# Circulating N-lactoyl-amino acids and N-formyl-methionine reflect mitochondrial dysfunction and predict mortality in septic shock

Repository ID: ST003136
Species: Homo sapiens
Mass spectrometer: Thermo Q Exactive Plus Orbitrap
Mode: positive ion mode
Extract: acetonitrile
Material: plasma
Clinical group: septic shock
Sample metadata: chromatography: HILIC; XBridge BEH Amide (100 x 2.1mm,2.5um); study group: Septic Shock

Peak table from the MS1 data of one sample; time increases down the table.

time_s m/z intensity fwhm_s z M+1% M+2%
247 79.054 3.4e5 3 - - -
247 456.212 2.9e5 7 - - -
247 102.046 2.5e5 8 - - -
247 158.117 2.4e5 9 - - -
247 297.005 2.2e5 5 - - -
247 386.238 2.1e5 5 - - -
247 760.583 1.2e5 15 1 64 -
247 786.600 1.1e5 9 - - -
247 477.213 1.1e5 9 - - -
247 89.071 7.1e4 38 - - -
248 94.065 1.2e6 6 - - -
248 595.349 1.1e6 6 1 32 -
248 144.081 1.1e6 7 1 14 -
248 666.390 1.1e6 5 1 22 -
248 253.056 1.0e6 7 1 9 -
248 115.075 9.5e5 6 - - -
248 247.048 9.2e5 6 - - -
248 397.111 7.5e5 8 1 16 -
248 77.038 6.8e5 6 - - -
248 593.333 6.5e5 7 1 39 -
248 136.076 6.4e5 7 - - -
248 207.113 6.4e5 8 - - -
248 93.070 6.0e5 6 - - -
248 364.225 5.6e5 6 2 38 -
248 198.062 4.9e5 6 - - -
248 105.070 3.5e5 6 - - -
248 119.073 3.3e5 6 - - -
248 148.076 3.0e5 7 - - -
248 121.065 2.8e5 7 - - -
248 220.044 2.6e5 5 - - -
248 758.568 2.5e5 5 1 39 -
248 440.116 2.4e5 6 - - -
248 104.062 2.3e5 6 - - -
248 183.075 2.2e5 10 - - -
248 342.714 2.1e5 6 - - -
248 214.087 2.0e5 5 - - -
248 200.139 1.9e5 13 - - -
248 74.071 1.8e5 7 - - -
248 229.154 1.6e5 10 - - -
248 163.086 1.6e5 5 - - -
248 359.112 1.5e5 6 - - -
248 305.186 1.4e5 12 - - -
248 174.055 1.3e5 7 - - -
248 92.057 1.1e5 9 - - -
248 87.026 1.1e5 5 - - -
248 119.366 1.0e5 6 - - -
248 97.065 1.0e5 15 - - -
248 134.118 1.0e5 14 - - -
248 305.164 9.8e4 12 - - -
248 263.139 7.6e4 7 - - -
249 319.069 5.8e5 3 - - -
249 130.050 4.7e5 6 - - -
249 539.267 4.4e5 5 - - -
249 85.028 4.0e5 7 - - -
249 275.124 3.6e5 7 - - -
249 234.167 2.5e5 6 - - -
249 584.171 2.4e5 7 - - -
249 513.299 1.9e5 6 - - -
249 236.171 1.4e5 5 - - -
249 176.139 1.2e5 27 - - -
249 623.182 9.5e4 6 - - -
249 380.256 9.4e4 26 - - -
249 395.195 7.6e4 18 - - -
250 220.064 6.3e5 5 - - -
250 511.215 4.1e5 6 - - -
250 242.046 3.7e5 5 - - -
250 646.415 2.2e5 6 - - -
250 297.106 2.0e5 5 - - -
250 651.371 1.5e5 6 - - -
250 591.317 1.4e5 6 - - -
250 339.166 1.4e5 5 - - -
250 473.260 1.3e5 5 - - -
250 203.053 1.3e5 6 - - -
250 214.144 1.2e5 15 - - -
250 161.038 1.2e5 5 - - -
250 220.108 9.2e4 21 - - -
251 495.241 1.2e6 6 1 23 -
251 268.090 8.2e5 6 - - -
251 429.233 6.4e5 5 1 18 -
251 154.061 3.8e5 5 - - -
251 204.042 2.5e5 9 - - -
251 226.024 1.8e5 12 - - -
251 136.022 1.7e5 123 - - -
251 103.038 1.6e5 7 - - -
251 277.068 1.5e5 8 - - -
251 256.097 1.3e5 5 - - -
251 117.114 1.0e5 22 - - -
251 256.118 1.0e5 5 - - -
251 154.050 9.3e4 8 - - -
251 501.199 8.1e4 10 - - -
251 138.013 7.8e4 8 - - -
251 233.151 7.3e4 7 - - -
252 467.189 9.8e5 5 - - -
252 304.161 5.8e5 7 - - -
252 326.146 2.5e5 7 - - -
252 284.064 2.4e5 6 - - -
252 287.160 2.3e5 5 - - -
252 487.286 2.3e5 5 - - -
252 337.142 2.1e5 16 - - -
252 268.009 1.8e5 7 - - -
252 455.069 1.7e5 10 - - -
252 203.139 1.6e5 5 - - -
252 309.142 1.1e5 5 - - -
252 89.058 1.0e5 8 - - -
252 112.051 6.5e4 21 - - -
252 257.100 5.9e4 6 - - -
253 443.260 5.8e5 5 - - -
253 430.265 3.1e5 5 - - -
253 80.948 2.7e5 7 - - -
253 89.059 2.5e5 5 - - -
253 223.021 1.8e5 6 - - -
253 135.003 1.5e5 14 - - -
253 100.556 1.4e5 5 - - -
253 180.102 9.5e4 10 - - -
253 408.179 8.7e4 15 - - -
253 511.282 6.7e4 5 - - -
253 89.035 5.1e4 24 - - -
255 176.066 1.2e6 5 - - -
255 399.234 8.8e5 6 1 25 -
255 472.275 5.4e5 5 - - -
255 173.129 5.2e5 7 - - -
255 386.238 4.9e5 6 - - -
255 516.301 3.2e5 5 - - -
255 188.092 2.3e5 6 - - -
255 89.550 1.5e5 3 - - -
255 144.982 1.4e5 54 - - -
255 234.024 1.0e5 5 - - -
255 147.149 9.8e4 8 - - -
255 131.278 9.2e4 6 - - -
255 159.076 9.1e4 12 - - -
255 372.223 7.0e4 7 - - -
255 103.037 6.5e4 8 - - -
255 146.980 6.0e4 10 - - -
255 128.107 5.5e4 26 - - -
256 366.187 8.5e5 5 1 15 -
256 428.249 8.5e5 5 - - -
256 204.123 6.9e5 7 1 11 -
256 279.144 3.5e5 5 - - -
256 251.149 2.5e5 5 - - -
256 402.284 1.8e5 3 - - -
256 184.064 1.3e5 7 - - -
256 400.171 1.2e5 5 - - -
256 286.114 1.2e5 13 - - -
256 78.544 1.2e5 5 - - -
256 97.076 1.1e5 18 - - -
256 328.196 1.0e5 9 - - -
256 216.084 9.7e4 5 - - -
256 190.107 9.3e4 12 - - -
256 392.288 7.6e4 11 - - -
256 327.008 7.1e4 14 - - -
256 427.207 6.5e4 6 - - -
257 342.212 7.4e5 5 1 16 -
257 176.029 4.8e5 5 - - -
257 154.084 4.0e5 7 - - -
257 674.375 3.3e5 6 - - -
257 243.084 3.2e5 5 - - -
257 103.050 1.8e5 8 - - -
257 235.092 1.8e5 5 - - -
257 173.092 1.8e5 9 - - -
257 217.068 1.2e5 8 - - -
257 156.102 9.5e4 6 - - -
257 341.119 7.1e4 5 - - -
257 70.065 5.4e4 12 - - -
258 187.058 6.8e5 7 - - -
258 283.033 6.7e5 7 1 10 -
258 560.306 3.2e5 5 1 32 -
258 137.069 3.1e5 9 - - -
258 132.066 3.0e5 6 - - -
258 230.139 2.7e5 9 - - -
258 190.155 2.7e5 5 - - -
258 565.262 2.4e5 6 1 25 -
258 90.055 2.2e5 5 - - -
258 380.095 2.2e5 5 - - -
258 184.133 1.8e5 6 - - -
258 177.069 1.7e5 7 - - -
258 196.060 1.4e5 4 - - -
258 371.032 1.2e5 6 - - -
258 121.029 1.2e5 4 - - -
258 831.312 1.1e5 5 - - -
258 157.061 1.0e5 11 - - -
258 306.137 8.4e4 5 - - -
258 809.330 8.1e4 5 - - -
258 331.226 7.8e4 8 - - -
258 268.056 7.6e4 7 - - -
258 286.061 4.9e4 9 - - -
259 245.077 9.0e5 7 1 9 -
259 384.222 8.4e5 5 1 14 -
259 133.086 6.0e5 7 - - -
259 289.041 5.6e5 8 1 10 -
259 284.170 3.3e5 6 - - -
259 576.106 3.2e5 6 - - -
259 297.092 2.1e5 5 - - -
259 209.056 2.0e5 6 - - -
259 121.086 2.0e5 7 - - -
259 396.072 1.9e5 5 - - -
259 131.070 1.9e5 8 - - -
259 598.088 1.8e5 4 - - -
259 271.152 1.6e5 6 - - -
259 203.116 1.5e5 11 - - -
259 177.112 1.4e5 8 - - -
